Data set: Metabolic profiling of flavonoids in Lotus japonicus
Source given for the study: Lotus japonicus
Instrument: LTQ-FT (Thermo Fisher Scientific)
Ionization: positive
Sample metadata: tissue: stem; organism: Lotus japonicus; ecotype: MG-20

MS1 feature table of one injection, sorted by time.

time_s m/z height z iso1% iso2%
2029 378.0350 5.3e4 - - -
2029 674.1304 1.8e4 - - -
2029 705.0816 1.5e4 - - -
2030 679.1196 2.2e4 - - -
2030 298.0840 6.6e4 - - -
2031 695.0905 1.4e4 - - -
2031 911.2184 7.9e4 2 96 -
2031 1227.2803 3.0e4 1 58 -
2031 478.9862 2.9e4 - - -
2031 820.9794 1.9e4 - - -
2032 1251.2374 6.9e4 1 59 55
2032 1243.2431 4.7e4 - - -
2032 1203.4385 3.5e4 1 77 26
2032 606.1558 2.4e4 - - -
2032 1206.3505 2.3e4 - - -
2032 595.1934 1.9e4 - - -
2032 235.1804 1.7e4 - - -
2032 757.2185 1.6e4 - - -
2033 1189.3238 5.3e4 1 61 39
2033 614.1390 4.7e4 - - -
2033 622.1256 3.1e4 2 60 -
2033 626.1222 2.9e4 2 55 -
2033 812.9902 2.9e4 1 38 -
2033 605.6444 1.8e4 2 63 -
2034 814.9877 7.6e4 1 28 89
2034 1208.2971 5.9e4 2 137 -
2034 633.1215 2.6e4 1 30 -
2035 618.1509 5.5e4 1 15 -
2035 818.9819 4.1e4 1 35 -
2035 605.6542 3.9e4 - - -
2035 1244.2465 3.1e4 1 46 -
2035 384.1863 2.1e4 - - -
2035 1207.3530 1.6e4 1 43 -
2035 433.1128 6.9e4 - - -
2035 814.9701 5.1e4 - - -
2035 812.9617 2.5e4 - - -
2036 376.0380 6.1e4 - - -
2036 614.6410 2.8e4 - - -
2036 912.7230 1.9e4 - - -
2036 672.1329 1.3e4 - - -
2036 378.0350 5.2e4 1 22 -
2036 308.5743 1.4e4 - - -
2037 272.1890 1.9e4 - - -
2037 249.2059 3.8e4 - - -
2038 1101.6548 1.7e4 - - -
2039 807.2363 2.0e4 2 93 -
2043 266.2324 4.0e4 - - -
2044 380.0309 5.8e4 - - -
2045 562.8431 1.7e4 - - -
2047 810.3927 1.3e4 - - -
2047 617.1318 3.8e4 - - -
2049 540.6119 1.5e4 - - -
2049 374.5593 1.4e4 3 71 -
2050 562.3335 2.2e4 - - -
2051 378.0349 5.6e4 - - -
2052 249.2059 4.3e4 - - -
2052 1101.6549 1.9e4 - - -
2052 374.5618 1.4e4 3 59 -
2053 235.1803 1.4e4 - - -
2054 266.2324 3.6e4 - - -
2055 625.1760 6.8e4 1 33 -
2055 378.0349 5.6e4 - - -
2057 271.1878 2.6e4 - - -
2058 297.5831 1.6e4 - - -
2058 1229.3916 1.4e4 - - -
2058 321.1444 1.4e4 - - -
2059 551.3450 2.9e4 - - -
2059 341.1381 2.0e4 - - -
2059 675.2100 1.5e4 - - -
2060 676.2113 2.1e4 - - -
2060 376.0379 6.1e4 - - -
2060 335.1357 5.3e4 - - -
2060 335.1326 2.5e4 2 39 -
2060 1269.3837 2.4e4 1 58 20
2060 317.6145 1.7e4 2 61 -
2061 570.3280 1.6e4 - - -
2061 1322.5066 8.1e4 1 68 27
2061 317.6171 3.3e4 - - -
2061 1261.5162 2.9e4 1 77 -
2061 503.1911 2.8e4 - - -
2061 761.1625 2.1e4 - - -
2061 672.2176 2.0e4 2 76 -
2061 628.1983 1.9e4 1 36 -
2061 691.1996 1.8e4 1 41 -
2061 737.1960 1.7e4 - - -
2062 1327.4622 5.8e4 1 64 28
2062 335.6373 1.5e4 - - -
2062 763.1592 1.4e4 - - -
2063 490.2281 4.4e4 - - -
2063 637.2396 2.6e4 1 22 -
2063 271.1878 2.4e4 - - -
2063 947.3286 1.8e4 1 54 -
2064 295.0921 1.6e4 - - -
2065 249.2059 4.3e4 - - -
2065 550.8485 1.7e4 1 45 -
2065 493.1913 1.7e4 - - -
2067 510.2180 2.7e4 - - -
2067 1141.6602 2.3e4 - - -
2070 495.1815 2.5e4 - - -
2073 266.2324 3.8e4 1 21 -
2074 510.1790 1.7e4 - - -
2075 1127.6879 1.6e4 - - -
2075 249.2058 3.6e4 - - -
2076 411.1397 2.8e4 - - -
2076 428.1663 2.7e4 - - -
2077 271.1878 2.2e4 - - -
2080 249.2059 4.1e4 - - -
2080 933.2653 2.2e4 1 46 -
2080 377.0403 4.7e4 - - -
2080 1126.6483 3.2e4 - - -
2081 1151.2839 6.2e4 1 63 19
2081 266.2324 3.8e4 - - -
2081 282.5775 3.7e4 2 24 -
2082 376.0379 6.2e4 - - -
2082 1173.4274 1.5e4 - - -
2082 810.3926 1.3e4 - - -
2085 814.2758 2.2e4 - - -
2086 540.9491 2.9e4 - - -
2087 266.2324 3.5e4 - - -
2087 304.6405 1.4e4 - - -
2089 249.2058 3.7e4 1 24 -
2090 374.5644 1.3e4 3 72 -
2092 700.2808 7.8e4 1 40 -
2092 705.2361 2.7e4 1 29 -
2092 665.2436 2.4e4 1 37 -
2092 576.2285 1.6e4 - - -
2093 681.2762 5.1e4 - - -
2093 266.2324 4.0e4 - - -
2093 551.3370 3.3e4 - - -
2094 376.0379 6.2e4 - - -
2094 235.1803 1.7e4 - - -
2094 405.2074 1.5e4 - - -
2095 774.2811 2.9e4 - - -
2095 682.2796 1.8e4 - - -
2095 559.3537 1.5e4 - - -
2096 304.6410 1.4e4 2 32 -
2097 492.2438 2.9e4 - - -
2098 249.2059 3.4e4 - - -
2099 266.2324 3.5e4 - - -
2099 549.2539 2.9e4 1 42 -
2099 235.1803 1.5e4 - - -
2099 376.0379 6.4e4 - - -
2099 791.2572 5.6e4 1 35 -
2099 751.2652 5.3e4 1 34 -
2099 769.2759 3.5e4 1 37 -
2099 550.8482 1.8e4 1 34 -
2099 831.1882 1.6e4 - - -
2099 393.1519 1.4e4 - - -
2100 804.2916 4.6e4 1 47 -
2100 809.2466 1.8e4 1 46 -
2100 304.6406 1.5e4 2 34 -
2101 611.2883 2.4e4 - - -
2102 1139.6017 4.4e4 - - -
2105 266.2324 3.6e4 - - -
2105 556.2598 2.1e4 - - -
2106 249.2059 3.9e4 1 19 -
2106 526.2182 2.2e4 1 55 -
2106 271.1878 2.0e4 - - -
2107 763.2052 2.5e4 1 30 -
2107 1019.2653 1.6e4 1 61 -
2108 934.2796 1.8e4 1 57 -
2108 540.6093 2.8e4 3 90 -
2108 561.2147 2.0e4 - - -
2109 266.2323 3.3e4 - - -
2110 249.2058 3.8e4 - - -
2110 997.4845 1.8e4 - - -
2111 271.1877 2.4e4 - - -
2112 830.2708 5.3e4 1 38 -
2112 1003.3281 3.8e4 - - -
2112 795.2337 2.9e4 1 50 -
2113 376.0379 6.0e4 - - -
2113 1004.3324 1.6e4 1 49 -
2114 611.2898 2.7e4 - - -
2114 271.1878 2.3e4 - - -
2115 249.2058 3.7e4 - - -
2115 266.2324 3.6e4 - - -
2115 695.1450 2.7e4 1 46 -
2115 297.0967 1.7e4 - - -
2117 800.2601 5.3e4 - - -
2117 1163.2311 2.5e4 - - -
2117 1102.6589 1.4e4 - - -
2118 765.2233 4.3e4 1 39 -
2119 1101.6549 2.0e4 - - -
2119 805.2153 1.5e4 - - -
2120 1395.8729 2.3e4 - - -
2120 271.1878 2.1e4 - - -
2120 801.2636 1.9e4 - - -
2121 551.3410 3.7e4 - - -
2121 1163.0619 2.1e4 - - -
2122 266.2324 3.2e4 - - -
2123 376.0377 5.5e4 - - -
2123 610.2743 5.7e4 - - -
2123 250.2088 2.9e4 - - -
2124 997.1986 3.4e4 1 22 -
2124 1141.6617 2.2e4 - - -
2125 683.2919 2.2e4 1 43 -
2126 562.8428 1.7e4 - - -
2127 1163.2303 2.8e4 3 111 -
2127 997.7709 2.4e4 - - -
2127 810.3928 1.5e4 2 73 -
